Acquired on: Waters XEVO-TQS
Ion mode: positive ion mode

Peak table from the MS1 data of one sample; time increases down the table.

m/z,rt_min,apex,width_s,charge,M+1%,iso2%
811.184,15.17,3.3e6,44,-,-,-
783.981,15.17,3.3e6,41,-,-,-
783.917,15.17,3.2e6,41,-,-,-
809.904,15.17,3.1e6,38,-,-,-
808.688,15.17,3.1e6,38,-,-,-
764.331,15.17,3.1e6,19,-,-,-
798.831,15.17,3.0e6,28,-,-,-
808.752,15.17,2.9e6,32,-,-,-
783.853,15.17,2.9e6,38,-,-,-
825.905,15.17,2.8e6,28,-,-,-
798.639,15.17,2.8e6,54,-,-,-
757.291,15.17,2.6e6,41,-,-,-
807.856,15.17,2.5e6,35,-,-,-
811.888,15.17,2.5e6,35,-,-,-
798.703,15.17,2.4e6,38,-,-,-
768.812,15.17,2.3e6,32,-,-,-
799.343,15.17,2.3e6,28,-,-,-
769.900,15.17,2.0e6,22,-,-,-
757.163,15.17,2.0e6,32,-,-,-
799.407,15.17,1.9e6,38,-,-,-
822.833,15.22,5.9e6,25,-,-,-
795.823,15.22,5.9e6,25,-,-,-
795.567,15.22,5.7e6,28,-,-,-
795.887,15.22,5.7e6,32,-,-,-
782.509,15.22,5.6e6,41,-,-,-
825.713,15.22,5.4e6,32,-,-,-
795.183,15.22,5.4e6,25,-,-,-
821.937,15.22,5.4e6,25,-,-,-
825.585,15.22,5.3e6,32,-,-,-
784.302,15.22,5.2e6,25,-,-,-
825.201,15.22,5.1e6,38,-,-,-
795.759,15.22,5.1e6,35,-,-,-
821.873,15.22,5.0e6,28,-,-,-
795.695,15.22,5.0e6,32,-,-,-
825.521,15.22,4.9e6,35,-,-,-
811.248,15.22,4.9e6,35,-,-,-
810.352,15.22,4.8e6,44,-,-,-
798.191,15.22,4.7e6,38,-,-,-
808.624,15.22,4.6e6,22,-,-,-
812.336,15.22,4.4e6,25,-,-,-
809.136,15.22,4.4e6,47,-,-,-
809.456,15.22,4.3e6,44,-,-,-
784.173,15.22,4.3e6,44,-,-,-
826.033,15.22,4.3e6,32,-,-,-
809.200,15.22,4.2e6,47,-,-,-
808.048,15.22,4.2e6,28,-,-,-
809.008,15.22,4.2e6,38,-,-,-
784.237,15.22,4.1e6,38,-,-,-
811.376,15.22,4.1e6,38,-,-,-
784.494,15.22,4.1e6,28,-,-,-
794.991,15.22,4.1e6,35,-,-,-
798.127,15.22,4.0e6,35,-,-,-
811.312,15.22,4.0e6,35,-,-,-
798.511,15.22,4.0e6,35,-,-,-
808.304,15.22,4.0e6,35,-,-,-
798.255,15.22,3.9e6,44,-,-,-
810.800,15.22,3.9e6,47,-,-,-
810.288,15.22,3.8e6,41,-,-,-
797.935,15.22,3.8e6,41,-,-,-
808.240,15.22,3.8e6,35,-,-,-
808.432,15.22,3.7e6,35,-,-,-
808.560,15.22,3.7e6,35,-,-,-
783.021,15.22,3.6e6,54,-,-,-
764.395,15.22,3.6e6,22,-,-,-
810.672,15.22,3.5e6,35,-,-,-
811.568,15.22,3.5e6,32,-,-,-
764.267,15.22,3.4e6,28,-,-,-
811.504,15.22,3.4e6,44,-,-,-
808.944,15.22,3.3e6,63,-,-,-
784.813,15.22,3.3e6,22,-,-,-
783.789,15.22,3.3e6,41,-,-,-
812.144,15.22,3.2e6,41,-,-,-
811.696,15.22,3.1e6,44,-,-,-
808.816,15.22,3.1e6,35,-,-,-
808.880,15.22,3.1e6,51,-,-,-
756.075,15.22,3.1e6,47,-,-,-
809.712,15.22,3.0e6,47,-,-,-
821.745,15.22,2.9e6,25,-,-,-
764.139,15.22,2.8e6,22,-,-,-
766.956,15.22,2.7e6,28,-,-,-
784.878,15.22,2.7e6,41,-,-,-
764.011,15.22,2.7e6,16,-,-,-
765.484,15.22,2.5e6,13,-,-,-
826.226,15.22,2.4e6,44,-,-,-
826.610,15.22,2.4e6,35,-,-,-
793.390,15.22,2.4e6,19,-,-,-
757.355,15.22,2.3e6,38,-,-,-
771.244,15.22,2.3e6,28,-,-,-
769.004,15.22,2.1e6,35,-,-,-
794.094,15.22,1.9e6,25,-,-,-
763.883,15.22,1.9e6,22,-,-,-
825.457,15.28,5.9e6,35,-,-,-
825.393,15.28,5.9e6,25,-,-,-
795.311,15.28,5.9e6,28,-,-,-
825.265,15.28,5.9e6,32,-,-,-
824.945,15.28,5.8e6,25,-,-,-
824.113,15.28,5.6e6,35,-,-,-
823.665,15.28,5.6e6,44,-,-,-
825.649,15.28,5.5e6,35,-,-,-
794.927,15.28,5.4e6,22,-,-,-
